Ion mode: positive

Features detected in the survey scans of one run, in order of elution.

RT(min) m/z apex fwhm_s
16.29 597.612 2.9e1 8
16.29 532.481 2.9e1 9
16.29 182.193 2.4e1 4
16.30 550.530 6.2e1 8
16.30 441.309 4.2e1 20
16.30 535.501 3.0e1 4
16.30 667.669 2.6e1 4
16.30 482.465 2.5e1 5
16.30 626.655 2.4e1 4
16.30 607.292 6.8e1 3
16.30 646.622 6.0e1 7
16.30 579.563 5.0e1 15
16.30 652.677 4.8e1 3
16.30 588.549 4.8e1 10
16.30 628.579 3.4e1 5
16.30 319.296 3.2e1 3
16.30 494.463 2.5e1 5
16.30 606.291 2.4e1 3
16.30 492.450 2.0e1 8
16.31 538.527 7.0e1 27
16.31 605.575 5.4e1 17
16.31 623.633 4.4e1 10
16.31 556.577 3.5e1 15
16.31 525.514 3.2e1 6
16.31 507.279 2.7e1 3
16.31 528.560 2.4e1 3
16.31 545.475 1.9e1 8
16.31 926.647 1.7e1 5
16.32 665.668 3.9e1 5
16.32 569.578 3.9e1 6
16.32 600.547 3.5e1 3
16.32 673.633 3.2e1 4
16.32 742.725 2.7e1 4
16.32 671.639 2.5e1 7
16.32 427.306 2.0e1 3
16.33 632.615 7.0e1 9
16.33 630.596 5.5e1 5
16.33 595.594 5.0e1 17
16.33 603.566 4.7e1 5
16.33 575.523 3.1e1 7
16.33 710.659 2.9e1 7
16.33 549.508 2.9e1 8
16.33 474.308 2.5e1 4
16.33 685.637 2.4e1 4
16.33 639.655 2.3e1 3
16.33 484.483 2.3e1 4
16.33 471.335 2.0e1 7
16.33 136.024 1.9e1 12
16.34 602.566 5.8e1 2
16.34 678.676 4.8e1 9
16.34 612.177 4.7e1 7
16.34 631.589 4.2e1 8
16.34 661.644 3.9e1 9
16.34 679.695 3.4e1 4
16.34 558.509 1.9e1 3
16.34 186.985 1.7e1 7
16.35 644.605 5.5e1 4
16.35 609.611 4.9e1 7
16.35 526.535 4.8e1 13
16.35 537.517 3.6e1 16
16.35 925.643 2.8e1 3
16.35 732.715 2.8e1 4
16.35 641.571 2.4e1 10
16.35 547.494 2.4e1 5
16.35 780.545 2.0e1 8
16.35 650.655 7.1e1 24
16.35 881.624 4.7e1 3
16.35 692.699 4.3e1 8
16.35 485.349 2.0e1 8
16.36 563.527 3.3e1 4
16.36 182.963 1.7e1 10
16.37 660.644 5.6e1 5
16.37 666.665 4.4e1 5
16.37 512.519 4.0e1 5
16.37 565.539 3.7e1 5
16.37 551.524 3.4e1 5
16.37 158.967 2.6e1 6
16.37 709.693 1.7e1 6
16.38 576.542 6.7e1 6
16.38 616.577 5.4e1 14
16.38 591.568 4.8e1 5
16.38 645.609 3.7e1 3
16.38 570.588 3.6e1 5
16.38 702.680 3.5e1 7
16.39 837.595 5.8e1 4
16.39 680.685 5.0e1 4
16.39 690.684 4.9e1 17
16.39 666.683 4.4e1 15
16.39 534.499 3.7e1 16
16.39 624.210 3.5e1 5
16.39 684.640 3.1e1 5
16.39 614.541 3.1e1 4
16.39 670.614 3.1e1 2
16.40 643.588 3.1e1 22
16.40 558.500 3.0e1 3
16.40 511.508 2.5e1 3
16.40 654.581 2.5e1 5
16.40 715.682 2.1e1 8
16.40 598.479 1.8e1 4
16.40 793.570 5.3e1 4
